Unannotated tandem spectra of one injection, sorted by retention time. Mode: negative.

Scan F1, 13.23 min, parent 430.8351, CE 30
DOMINANT, above 70% of base peak	412.8248

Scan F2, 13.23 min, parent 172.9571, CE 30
DOMINANT, above 70% of base peak	154.9465
MINOR, 10-30%	172.9571

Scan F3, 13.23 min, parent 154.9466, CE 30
DOMINANT, above 70% of base peak	59.0127
MAJOR, 30-70%	154.9465
TRACE, below 10%	136.9359

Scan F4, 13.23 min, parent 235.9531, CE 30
DOMINANT, above 70% of base peak	61.9872

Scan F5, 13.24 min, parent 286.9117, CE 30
DOMINANT, above 70% of base peak	232.9243

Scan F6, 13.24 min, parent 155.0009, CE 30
DOMINANT, above 70% of base peak	59.0127
TRACE, below 10%	136.9358

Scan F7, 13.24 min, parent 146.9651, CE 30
DOMINANT, above 70% of base peak	61.9872
TRACE, below 10%	85.8798

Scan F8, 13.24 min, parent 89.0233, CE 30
DOMINANT, above 70% of base peak	89.0234
TRACE, below 10%	52.9874 71.0128 87.0077

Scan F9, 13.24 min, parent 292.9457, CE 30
DOMINANT, above 70% of base peak	274.8807
MINOR, 10-30%	232.9243

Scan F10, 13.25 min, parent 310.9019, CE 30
DOMINANT, above 70% of base peak	274.8808
MAJOR, 30-70%	292.8914

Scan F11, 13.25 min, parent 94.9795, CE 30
DOMINANT, above 70% of base peak	76.9690
MINOR, 10-30%	94.9796

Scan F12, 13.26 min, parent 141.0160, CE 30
DOMINANT, above 70% of base peak	59.0127
TRACE, below 10%	60.9471 68.9404 115.1439 121.1094

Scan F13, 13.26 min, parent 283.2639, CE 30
DOMINANT, above 70% of base peak	283.2642
TRACE, below 10%	201.0247

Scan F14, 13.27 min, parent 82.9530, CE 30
DOMINANT, above 70% of base peak	82.9531
TRACE, below 10%	66.9581

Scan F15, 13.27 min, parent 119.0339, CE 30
DOMINANT, above 70% of base peak	50.1538 54.8618 63.5700 83.9066 84.2319 95.5158 95.6852 100.8326 104.5899

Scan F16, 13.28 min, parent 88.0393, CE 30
DOMINANT, above 70% of base peak	88.0394
TRACE, below 10%	87.9852

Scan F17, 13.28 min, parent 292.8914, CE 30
DOMINANT, above 70% of base peak	274.8810
MINOR, 10-30%	232.9245 292.8915

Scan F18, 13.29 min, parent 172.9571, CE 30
DOMINANT, above 70% of base peak	154.9466
MINOR, 10-30%	172.9572

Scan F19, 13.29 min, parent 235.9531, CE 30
DOMINANT, above 70% of base peak	61.9872
TRACE, below 10%	217.9091

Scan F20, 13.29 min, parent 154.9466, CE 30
DOMINANT, above 70% of base peak	59.0127
MAJOR, 30-70%	154.9466

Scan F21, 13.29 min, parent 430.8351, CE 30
DOMINANT, above 70% of base peak	412.8249

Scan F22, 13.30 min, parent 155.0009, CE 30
DOMINANT, above 70% of base peak	59.0127
TRACE, below 10%	136.9359

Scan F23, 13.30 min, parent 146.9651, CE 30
DOMINANT, above 70% of base peak	61.9872

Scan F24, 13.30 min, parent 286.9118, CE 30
DOMINANT, above 70% of base peak	232.9243

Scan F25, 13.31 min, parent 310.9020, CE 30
DOMINANT, above 70% of base peak	274.8808
MAJOR, 30-70%	292.8913

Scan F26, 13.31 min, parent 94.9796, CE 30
DOMINANT, above 70% of base peak	76.9690
MINOR, 10-30%	94.9796

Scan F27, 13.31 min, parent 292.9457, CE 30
DOMINANT, above 70% of base peak	274.8808
MINOR, 10-30%	232.9244

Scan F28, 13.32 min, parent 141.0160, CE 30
DOMINANT, above 70% of base peak	59.0127
TRACE, below 10%	57.6356 57.6632 60.3862 72.9937 73.2455 74.5698 76.2986 100.6047 104.5706 108.0710 112.6210 123.8091 137.7953

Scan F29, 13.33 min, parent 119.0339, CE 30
DOMINANT, above 70% of base peak	61.9873 94.0289
MAJOR, 30-70%	53.4503 71.4466 81.7588 85.7871 88.9479 93.3926 113.5665

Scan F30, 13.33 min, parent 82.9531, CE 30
DOMINANT, above 70% of base peak	82.9531
TRACE, below 10%	66.9581

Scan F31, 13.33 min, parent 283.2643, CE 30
DOMINANT, above 70% of base peak	283.2641
TRACE, below 10%	201.0249

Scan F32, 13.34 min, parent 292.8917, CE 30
DOMINANT, above 70% of base peak	274.8807
MINOR, 10-30%	232.9244 292.8913

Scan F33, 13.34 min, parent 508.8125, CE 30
DOMINANT, above 70% of base peak	508.8127
MAJOR, 30-70%	490.8019
TRACE, below 10%	412.8238

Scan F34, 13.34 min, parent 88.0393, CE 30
DOMINANT, above 70% of base peak	88.0394
TRACE, below 10%	52.9658 57.8884

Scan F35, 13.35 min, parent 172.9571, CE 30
DOMINANT, above 70% of base peak	154.9467
MINOR, 10-30%	172.9573

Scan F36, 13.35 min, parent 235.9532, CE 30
DOMINANT, above 70% of base peak	61.9873

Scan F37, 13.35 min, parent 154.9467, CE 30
DOMINANT, above 70% of base peak	59.0128
MINOR, 10-30%	154.9466
TRACE, below 10%	136.9359

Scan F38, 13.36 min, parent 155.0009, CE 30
DOMINANT, above 70% of base peak	59.0127
TRACE, below 10%	136.9359

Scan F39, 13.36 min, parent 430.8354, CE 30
DOMINANT, above 70% of base peak	412.8249

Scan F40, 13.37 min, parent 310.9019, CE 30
DOMINANT, above 70% of base peak	274.8810
MAJOR, 30-70%	292.8915

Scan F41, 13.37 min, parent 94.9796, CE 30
DOMINANT, above 70% of base peak	76.9690
MINOR, 10-30%	94.9796

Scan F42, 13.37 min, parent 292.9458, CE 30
DOMINANT, above 70% of base peak	274.8809
MINOR, 10-30%	232.9244

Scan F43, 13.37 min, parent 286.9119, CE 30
DOMINANT, above 70% of base peak	232.9244

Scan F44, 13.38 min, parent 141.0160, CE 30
DOMINANT, above 70% of base peak	59.0127
TRACE, below 10%	54.0079 84.9297 85.8789 121.1047

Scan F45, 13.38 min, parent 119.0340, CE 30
DOMINANT, above 70% of base peak	61.9394 94.0289 101.9126 103.9659

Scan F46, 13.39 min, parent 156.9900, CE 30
DOMINANT, above 70% of base peak	59.0128
TRACE, below 10%	61.0170

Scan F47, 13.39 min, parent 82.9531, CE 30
DOMINANT, above 70% of base peak	82.9531
TRACE, below 10%	66.9581

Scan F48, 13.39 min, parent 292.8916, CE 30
DOMINANT, above 70% of base peak	274.8809
MINOR, 10-30%	232.9244 292.8914

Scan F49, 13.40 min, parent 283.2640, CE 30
DOMINANT, above 70% of base peak	283.2642
TRACE, below 10%	201.0249

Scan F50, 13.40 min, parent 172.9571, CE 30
DOMINANT, above 70% of base peak	154.9466
MINOR, 10-30%	172.9573

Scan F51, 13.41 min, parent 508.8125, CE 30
DOMINANT, above 70% of base peak	508.8126
MAJOR, 30-70%	490.8019
TRACE, below 10%	226.8143 412.8245

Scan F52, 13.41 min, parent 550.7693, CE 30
DOMINANT, above 70% of base peak	550.7697
MAJOR, 30-70%	532.7584
MINOR, 10-30%	274.8809
TRACE, below 10%	90.9724 95.8946 96.9463 109.1106 111.9886 113.0946 116.9240 411.4119 426.7451 508.8120 536.0109

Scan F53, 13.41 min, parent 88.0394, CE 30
DOMINANT, above 70% of base peak	88.0394
TRACE, below 10%	57.0496

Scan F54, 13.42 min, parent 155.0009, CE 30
DOMINANT, above 70% of base peak	59.0127
TRACE, below 10%	136.9358

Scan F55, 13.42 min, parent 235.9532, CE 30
DOMINANT, above 70% of base peak	61.9873
TRACE, below 10%	217.9093

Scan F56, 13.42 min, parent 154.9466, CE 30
DOMINANT, above 70% of base peak	59.0128
MINOR, 10-30%	154.9465

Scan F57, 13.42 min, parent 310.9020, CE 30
DOMINANT, above 70% of base peak	274.8808
MAJOR, 30-70%	292.8914

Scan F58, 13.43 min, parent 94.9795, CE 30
DOMINANT, above 70% of base peak	76.9690
MINOR, 10-30%	94.9796

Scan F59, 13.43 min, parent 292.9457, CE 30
DOMINANT, above 70% of base peak	274.8809
MINOR, 10-30%	232.9244

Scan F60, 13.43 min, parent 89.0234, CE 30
DOMINANT, above 70% of base peak	89.0234
TRACE, below 10%	61.9900 71.0128 87.0078

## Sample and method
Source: Mus musculus
Acquired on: Thermo Q Exactive HF-X Orbitrap
Run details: genotype: wild type; material: Liver; extract: acetonitrile/methanol/water 4/4/2; method: HILIC negative mode; treatment: fed (control); chromatography: HILIC; Merck ZIC-HILIC (2.1x100 mm, 3.5 μm)
Project: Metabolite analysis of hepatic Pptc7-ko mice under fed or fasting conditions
